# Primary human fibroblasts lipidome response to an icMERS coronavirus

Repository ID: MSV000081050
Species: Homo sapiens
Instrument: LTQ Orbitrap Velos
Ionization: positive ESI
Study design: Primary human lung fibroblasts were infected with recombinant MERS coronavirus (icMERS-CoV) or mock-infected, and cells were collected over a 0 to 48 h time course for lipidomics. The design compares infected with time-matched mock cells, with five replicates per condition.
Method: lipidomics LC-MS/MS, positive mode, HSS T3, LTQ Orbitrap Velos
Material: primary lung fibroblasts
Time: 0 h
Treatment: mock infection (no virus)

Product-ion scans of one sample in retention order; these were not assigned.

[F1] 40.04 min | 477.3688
Peak m/z;I(rel)
133.147;5
163.172;6
194.071;8
219.226;7
229.237;6
260.095;5
271.017;4
297.269;4
333.352;7
335.360;19
365.318;7
386.278;4
419.401;22
420.160;4
421.463;17
431.452;13
432.441;38
434.430;9
441.508;4
459.524;100
460.374;58
461.320;4

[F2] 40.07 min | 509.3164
Peak m/z;I(rel)
137.059;3
140.144;3
220.834;2
247.832;2
283.878;2
303.232;2
328.852;2
358.725;2
379.332;2
387.265;2
456.499;2
501.156;2
509.315;100

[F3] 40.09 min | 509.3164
Peak m/z;I(rel)
184.120;15
245.081;13
344.206;12
377.436;15
389.236;23
391.362;13
420.703;21
421.415;23
435.502;39
450.385;23
451.369;15
452.782;13
453.524;41
463.559;25
465.079;23
473.562;16
480.431;17
481.525;14
490.686;25
491.521;100
492.583;82
500.509;18

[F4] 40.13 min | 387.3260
Peak m/z;I(rel)
173.108;13
201.074;100
217.254;4
219.204;9
243.300;7
351.393;6

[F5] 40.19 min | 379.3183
Peak m/z;I(rel)
95.081;6
123.056;10
151.181;11
165.117;6
179.122;5
197.184;7
225.260;11
249.275;6
250.109;5
277.296;5
279.350;7
281.325;7
292.212;4
295.194;5
307.100;5
319.233;8
321.300;6
333.387;8
343.384;13
361.347;100
362.344;12
370.783;7

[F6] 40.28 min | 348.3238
Peak m/z;I(rel)
104.101;45
125.910;8
133.897;9
210.110;7
216.271;20
222.182;38
229.232;14
243.261;24
248.271;11
277.293;7
281.095;27
287.232;21
295.171;31
304.126;8
305.382;8
306.147;37
312.340;13
325.074;13
330.299;100
331.183;61

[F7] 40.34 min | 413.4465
Peak m/z;I(rel)
128.953;3
171.005;12
189.016;32
301.141;100
302.144;11
352.396;9

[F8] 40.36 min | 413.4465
Peak m/z;I(rel)
248.113;5
255.218;6
287.320;7
289.174;4
299.128;4
301.167;100
302.254;5
313.260;7
315.260;4
329.303;6
351.206;4
352.422;5
355.196;12
357.203;7
359.393;4
367.194;7
371.445;5
377.430;12
378.295;4
383.246;4
395.269;54
396.357;22

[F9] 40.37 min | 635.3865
Peak m/z;I(rel)
161.097;3
345.125;20
373.156;6
401.188;91
429.220;10
457.251;100
523.261;20
579.323;25
635.385;8

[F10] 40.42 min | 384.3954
Peak m/z;I(rel)
171.197;3
175.175;4
298.109;7
323.354;23
324.343;11
325.166;5
339.346;6
342.380;7
353.328;3
356.365;4
365.276;4
366.436;100
367.394;30

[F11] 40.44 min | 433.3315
Peak m/z;I(rel)
83.103;5
85.043;60
99.057;17
127.021;100
141.002;94
148.963;14
166.952;9
275.056;93
289.070;83
293.140;96
307.182;57
320.989;7
415.485;7

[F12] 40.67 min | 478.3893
Peak m/z;I(rel)
154.133;4
419.371;5
421.361;3
423.492;4
433.522;16
434.479;100
460.863;3
461.511;17
462.479;6

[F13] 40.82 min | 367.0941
Peak m/z;I(rel)
111.050;12
191.110;5
193.247;6
195.158;8
212.028;8
213.260;10
241.298;8
253.311;5
265.298;6
269.297;7
283.337;11
296.281;20
307.245;8
309.130;53
310.365;62
311.351;33
323.165;6
325.303;7
340.153;28
348.367;11
349.344;100
350.300;8

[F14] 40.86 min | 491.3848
Peak m/z;I(rel)
179.094;7
263.208;3
301.239;5
357.294;9
375.376;4
378.428;7
379.341;4
431.433;16
433.485;21
435.359;12
449.452;5
461.411;5
463.679;3
473.453;100
474.457;11
482.343;6
483.141;13

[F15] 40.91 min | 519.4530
Peak m/z;I(rel)
357.321;3
363.343;4
364.374;11
365.359;10
405.289;9
406.344;66
407.445;100
447.457;6
459.297;7
501.408;21
502.581;3
503.571;4
504.533;17

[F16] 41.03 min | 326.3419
Peak m/z;I(rel)
132.010;33
141.087;13
143.902;6
175.076;8
199.926;6
212.173;11
228.150;14
239.210;8
241.205;9
250.995;100
256.107;8
263.015;8
266.120;56
267.329;27
269.329;6
270.979;6
284.262;30
290.254;12
290.898;14
298.075;8
308.237;93
309.322;31

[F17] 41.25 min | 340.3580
Peak m/z;I(rel)
128.066;1
128.954;1
149.848;1
287.064;1
324.982;1
340.357;100

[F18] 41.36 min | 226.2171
Peak m/z;I(rel)
56.933;6
86.034;6
101.085;6
113.067;11
123.132;6
138.104;7
149.920;7
166.129;40
167.133;87
170.172;6
180.137;17
185.012;4
194.196;4
208.051;100
209.048;7
212.967;7

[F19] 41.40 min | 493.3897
Peak m/z;I(rel)
113.000;16
118.123;19
139.157;16
193.194;15
205.185;20
325.326;18
349.336;90
353.389;19
367.323;29
389.254;20
393.476;30
394.866;15
408.296;24
431.440;20
433.500;100
435.426;42
447.521;18
451.421;23
457.506;15
463.749;16
476.478;75
484.361;17

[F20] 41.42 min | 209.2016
Peak m/z;I(rel)
83.087;4
103.100;6
125.161;5
135.092;11
149.039;12
151.116;5
182.124;4
191.223;100

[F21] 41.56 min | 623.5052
Peak m/z;I(rel)
129.002;20
171.075;18
183.111;20
185.979;16
211.252;19
213.213;21
239.260;37
253.187;17
303.266;17
311.214;22
313.364;100
337.401;37
367.384;21
533.435;19
563.552;33
565.329;51
567.547;24
579.168;23
605.645;95
606.558;44
615.089;26
615.783;22

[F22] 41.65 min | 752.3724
Peak m/z;I(rel)
184.085;22
361.301;28
392.402;29
413.256;29
567.682;34
605.710;26
610.193;23
627.704;24
628.718;23
653.767;26
654.720;28
665.583;98
667.200;31
676.595;47
692.902;47
693.681;80
694.662;36
704.623;30
733.736;25
734.871;100
735.672;38
742.978;45

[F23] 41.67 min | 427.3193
Peak m/z;I(rel)
110.999;7
129.017;15
141.140;4
185.125;18
189.137;4
203.195;6
216.225;4
217.190;41
251.252;3
269.213;100
287.253;30
301.376;5
307.375;30
315.265;38
328.382;4
367.391;4
382.076;4
385.465;4
391.320;14
409.394;51
410.460;11
421.085;5

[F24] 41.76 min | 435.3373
Peak m/z;I(rel)
85.018;42
127.154;73
128.120;51
129.097;13
141.140;84
142.046;45
143.083;18
276.240;49
277.163;79
289.196;29
290.244;84
291.213;99
295.150;29
307.198;16
308.286;32
309.267;22
323.014;23
324.999;11
375.305;16
377.400;61
393.480;18
417.464;100

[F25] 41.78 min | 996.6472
Peak m/z;I(rel)
492.529;100
671.694;19
672.458;15
751.803;10
760.056;8
798.875;8
816.733;12
834.633;9
837.832;7
849.594;10
853.615;8
874.550;20
910.560;8
911.892;9
914.465;7
922.536;21
925.046;11
934.304;13
938.014;30
952.233;16
978.822;70
979.868;26

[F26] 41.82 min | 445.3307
Peak m/z;I(rel)
85.074;5
99.046;6
139.010;33
140.967;17
148.975;6
287.207;6
289.160;13
305.152;15
307.162;58
389.334;3
427.398;24
429.048;100
436.916;5

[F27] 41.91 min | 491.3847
Peak m/z;I(rel)
123.120;4
135.142;6
191.209;5
199.084;5
264.171;3
305.362;4
315.285;3
365.438;5
379.349;7
396.462;4
403.487;7
431.396;26
432.813;9
445.447;10
446.410;21
447.485;6
462.008;5
462.951;5
472.520;13
473.542;100
482.978;15

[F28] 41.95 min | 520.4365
Peak m/z;I(rel)
295.776;7
298.354;5
309.276;5
311.310;6
337.385;5
358.271;5
366.411;5
433.438;10
435.380;5
436.343;8
457.550;5
458.539;6
460.504;9
461.442;7
475.583;6
484.535;6
485.521;9
502.654;78
503.526;100
504.588;8
509.154;13
511.562;10

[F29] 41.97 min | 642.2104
Peak m/z;I(rel)
223.155;24
355.058;100
371.154;65
445.243;46
491.392;10
495.667;9
502.506;8
529.397;18
557.419;18
566.676;12
568.594;8
577.272;16
584.606;10
593.062;87
605.682;29
606.365;15
607.304;11
620.903;20
623.795;53
624.597;38
625.584;43
633.537;29

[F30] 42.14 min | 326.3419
Peak m/z;I(rel)
175.080;13
177.201;3
183.162;5
209.115;3
228.275;3
241.240;6
251.028;100
251.823;5
266.179;8
267.246;14
269.176;4
290.284;5
299.193;3
310.316;3
318.361;7

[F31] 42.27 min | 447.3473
Peak m/z;I(rel)
83.022;5
85.017;24
99.054;11
141.079;54
142.177;3
148.991;14
167.024;8
288.356;7
289.161;76
290.244;3
291.220;4
307.158;100
308.344;6
309.228;7
343.225;4
373.369;4
389.214;7
411.409;8
429.475;35
430.994;44
431.678;5

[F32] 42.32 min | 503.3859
Peak m/z;I(rel)
149.088;6
225.210;8
273.269;12
275.209;8
281.069;17
361.315;15
362.355;12
365.378;6
379.374;6
383.327;9
392.416;9
400.206;6
415.185;9
419.047;12
443.453;28
445.399;11
461.729;14
467.360;7
477.823;15
484.821;6
485.480;100
486.478;99

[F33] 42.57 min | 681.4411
Peak m/z;I(rel)
249.183;27
305.296;29
327.269;29
394.281;22
403.333;41
405.349;21
411.213;21
493.579;48
558.690;28
583.702;32
585.425;21
594.705;37
600.939;50
605.626;24
618.645;37
623.716;45
627.623;25
629.231;25
645.798;41
646.620;27
653.197;22
663.557;100

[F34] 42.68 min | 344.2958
Peak m/z;I(rel)
106.089;11
150.081;8
171.084;10
213.250;12
218.183;7
227.002;6
233.177;28
240.260;59
270.337;10
281.243;7
282.212;8
283.302;33
291.163;29
299.294;5
302.841;5
316.848;4
326.252;48
327.286;100

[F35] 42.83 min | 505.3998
Peak m/z;I(rel)
123.052;5
163.089;5
191.246;5
193.085;6
209.071;5
211.179;5
233.210;7
237.099;8
281.181;10
298.318;7
353.403;7
380.263;10
411.445;7
417.328;5
431.162;11
433.386;6
445.407;24
447.322;36
460.407;6
469.331;14
487.585;100
496.720;14

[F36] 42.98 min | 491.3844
Peak m/z;I(rel)
139.043;4
165.203;5
177.157;4
255.179;6
269.246;4
270.201;5
359.385;6
361.355;3
370.709;4
377.258;3
381.352;5
417.500;3
431.465;43
445.747;9
446.432;14
455.656;8
460.027;3
473.495;100
474.359;38
480.173;7
482.170;8
483.372;6

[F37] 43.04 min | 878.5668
Peak m/z;I(rel)
287.043;100
436.996;4
461.392;3
478.795;4
546.644;3
573.776;4
599.491;6
601.111;5
625.319;4
679.692;5
760.544;5
771.426;4
791.605;15
793.633;4
819.229;4
819.955;3
821.563;4
846.801;4
858.836;3
860.757;4
861.622;16

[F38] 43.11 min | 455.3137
Peak m/z;I(rel)
135.049;12
155.138;9
229.122;12
297.144;10
315.224;68
329.256;92
337.675;9
339.798;11
348.007;9
369.379;9
370.401;20
371.387;13
381.386;13
393.296;10
394.426;8
395.372;24
397.464;10
422.193;9
436.756;40
438.446;100
439.350;21
446.862;9

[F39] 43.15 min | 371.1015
Peak m/z;I(rel)
95.085;5
101.060;5
106.086;5
129.055;9
195.037;16
266.999;34
268.265;13
281.051;7
282.316;18
283.115;4
285.010;100
296.333;4
298.348;6
299.062;7
300.326;73
301.328;11
352.363;6
352.387;6
355.070;73

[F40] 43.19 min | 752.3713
Peak m/z;I(rel)
184.080;71
185.048;45
313.279;32
322.043;34
361.427;36
377.318;22
392.444;47
397.347;21
443.422;19
555.109;39
569.740;49
611.643;22
641.413;20
654.762;78
665.656;100
693.023;43
693.722;80
694.597;34
708.668;45
733.702;38
734.930;69
735.716;50

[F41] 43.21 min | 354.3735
Peak m/z;I(rel)
103.044;15
137.154;3
175.136;14
267.147;13
284.354;100
285.061;16
286.335;19
309.216;4
312.374;6
318.829;4
336.372;20
337.269;9

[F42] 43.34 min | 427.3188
Peak m/z;I(rel)
110.977;12
128.992;17
179.228;4
185.099;12
203.153;6
217.154;5
259.295;8
269.241;100
287.306;30
315.218;20
324.365;4
343.252;4
351.340;5
353.306;4
371.379;8
381.354;6
383.023;5
385.445;6
391.419;5
392.470;5
409.446;63
410.446;7

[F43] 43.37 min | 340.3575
Peak m/z;I(rel)
81.108;11
93.014;7
94.930;5
114.083;8
121.144;11
150.116;8
180.951;10
183.935;10
187.210;13
201.205;10
205.042;9
211.978;5
238.162;11
242.281;7
280.304;8
280.970;14
288.214;10
296.283;16
298.309;39
319.378;29
322.356;100
323.302;28

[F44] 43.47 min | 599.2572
Peak m/z;I(rel)
147.030;4
161.092;3
269.337;4
287.298;3
311.199;5
313.334;100
315.214;3
325.214;4
339.370;14
340.118;9
384.294;5
439.173;5
498.491;3
501.594;5
525.640;5
536.906;4
539.413;4
543.576;3
581.491;32
582.350;45
591.312;7

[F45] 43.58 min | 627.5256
Peak m/z;I(rel)
203.223;3
204.212;4
269.318;4
271.336;4
339.356;49
340.349;100
341.349;62
344.376;4
567.515;5
609.566;10
610.785;5

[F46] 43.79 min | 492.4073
Peak m/z;I(rel)
437.250;6
447.517;17
448.387;100
475.493;15

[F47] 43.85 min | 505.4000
Peak m/z;I(rel)
192.983;4
239.085;6
283.173;5
305.354;4
349.296;4
389.474;7
391.439;4
412.341;5
417.440;7
431.386;8
445.352;21
447.323;12
448.449;5
449.395;7
460.711;6
469.430;4
473.508;5
475.452;7
486.495;6
487.518;100
488.711;11
497.195;13

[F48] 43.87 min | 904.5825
Peak m/z;I(rel)
227.098;23
233.226;17
286.956;88
361.291;27
556.243;15
599.676;19
625.713;100
626.722;85
627.639;15
643.729;29
650.310;22
703.880;20
745.706;32
758.668;17
763.884;23
784.822;15
818.074;35
819.562;34
844.962;20
852.653;21
887.113;80
887.883;94

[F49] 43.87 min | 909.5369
Peak m/z;I(rel)
265.009;4
283.019;100
284.023;24
285.023;11
339.289;5
340.293;4
626.522;5
627.526;7
648.504;7
649.509;10

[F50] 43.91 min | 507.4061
Peak m/z;I(rel)
132.154;54
225.015;37
241.180;33
243.106;37
253.060;58
261.249;22
270.939;61
319.215;25
321.374;22
369.336;36
393.477;21
409.331;37
414.883;25
447.546;70
448.473;100
451.495;38
457.367;24
462.495;19
471.491;23
472.565;18
490.546;72
495.473;32

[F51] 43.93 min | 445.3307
Peak m/z;I(rel)
83.098;7
85.091;11
99.042;9
139.092;54
141.040;33
149.100;4
287.149;25
289.138;36
305.247;8
307.238;41
389.389;9
427.448;17
429.132;100
437.012;11

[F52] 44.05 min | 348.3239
Peak m/z;I(rel)
86.093;17
154.072;8
161.162;6
169.005;12
211.188;16
223.045;14
230.272;15
264.045;33
290.313;4
316.089;7
320.387;22
330.376;100
331.246;33
338.975;16

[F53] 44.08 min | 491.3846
Peak m/z;I(rel)
239.244;23
287.343;22
328.270;23
375.310;33
376.419;21
403.279;35
417.397;28
431.408;75
432.086;25
433.326;75
435.472;40
443.530;20
444.871;23
445.539;37
446.500;100
447.668;22
449.988;37
455.422;26
463.500;44
474.496;64
481.241;21
483.126;66

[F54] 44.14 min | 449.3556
Peak m/z;I(rel)
83.076;6
85.041;46
99.037;29
100.131;13
141.016;96
142.062;67
148.993;11
149.985;4
150.986;7
167.044;5
168.055;4
168.991;3
233.152;3
289.261;34
290.145;52
291.139;61
307.170;18
308.192;83
309.182;100
391.467;4
431.392;53
433.249;5

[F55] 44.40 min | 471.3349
Peak m/z;I(rel)
170.993;4
227.090;6
261.164;6
270.319;21
271.257;21
296.325;6
303.306;4
329.145;65
330.188;100
331.221;60
368.398;5
386.216;5
387.436;7
396.402;6
411.154;4
415.329;27
426.409;6
429.332;4
443.380;7
452.522;9
453.446;57
454.290;14

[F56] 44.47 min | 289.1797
Peak m/z;I(rel)
106.113;71
163.169;24
168.154;31
180.176;19
186.021;5
187.215;12
204.183;12
205.210;12
219.192;10
229.035;4
245.274;18
248.212;29
257.280;18
258.012;10
259.222;16
271.293;100
272.139;15

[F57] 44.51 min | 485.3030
Peak m/z;I(rel)
177.176;13
197.042;11
317.355;9
341.699;15
352.437;13
356.406;9
393.065;25
397.470;11
400.271;15
425.654;43
426.510;15
428.051;17
429.461;15
440.442;11
441.673;14
449.345;17
450.527;24
457.523;17
466.572;39
467.574;92
468.562;100
477.016;13

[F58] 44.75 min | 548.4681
Peak m/z;I(rel)
219.210;6
267.215;10
296.326;6
314.172;8
348.419;25
394.399;14
408.179;6
448.690;7
458.823;9
463.298;8
471.400;9
473.715;6
487.366;6
488.518;32
489.406;10
490.404;8
503.395;9
513.562;13
530.541;100
531.392;19
539.758;18
540.522;10

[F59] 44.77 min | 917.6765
Peak m/z;I(rel)
469.408;68
470.408;100
471.406;62

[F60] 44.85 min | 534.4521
Peak m/z;I(rel)
205.972;4
321.351;6
362.083;6
403.199;5
444.712;7
447.371;33
449.960;12
460.544;13
463.413;6
471.172;9
474.462;13
490.496;7
491.127;4
492.323;5
498.532;12
499.661;8
502.609;12
506.581;4
515.820;9
516.487;100
517.474;53
525.687;19

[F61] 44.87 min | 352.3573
Peak m/z;I(rel)
97.079;7
114.095;10
121.133;6
124.044;6
128.098;16
142.107;19
156.088;30
184.211;24
193.205;19
198.253;37
226.235;31
240.299;42
263.326;7
268.301;78
278.268;5
282.308;72
303.357;100
309.172;8
310.300;6
316.355;6
334.349;33
335.316;15

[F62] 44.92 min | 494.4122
Peak m/z;I(rel)
92.924;7
128.953;10
150.027;11
171.219;9
207.075;9
257.094;10
315.722;7
327.907;9
360.246;8
364.311;8
383.140;17
439.203;100

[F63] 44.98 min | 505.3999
Peak m/z;I(rel)
123.105;7
151.058;9
178.179;8
198.118;9
242.197;5
273.292;7
281.165;5
303.355;5
307.345;15
319.385;20
374.382;13
407.461;9
433.530;15
443.011;7
445.470;27
446.374;9
455.470;18
463.726;11
469.539;18
486.430;8
487.693;100
497.126;47
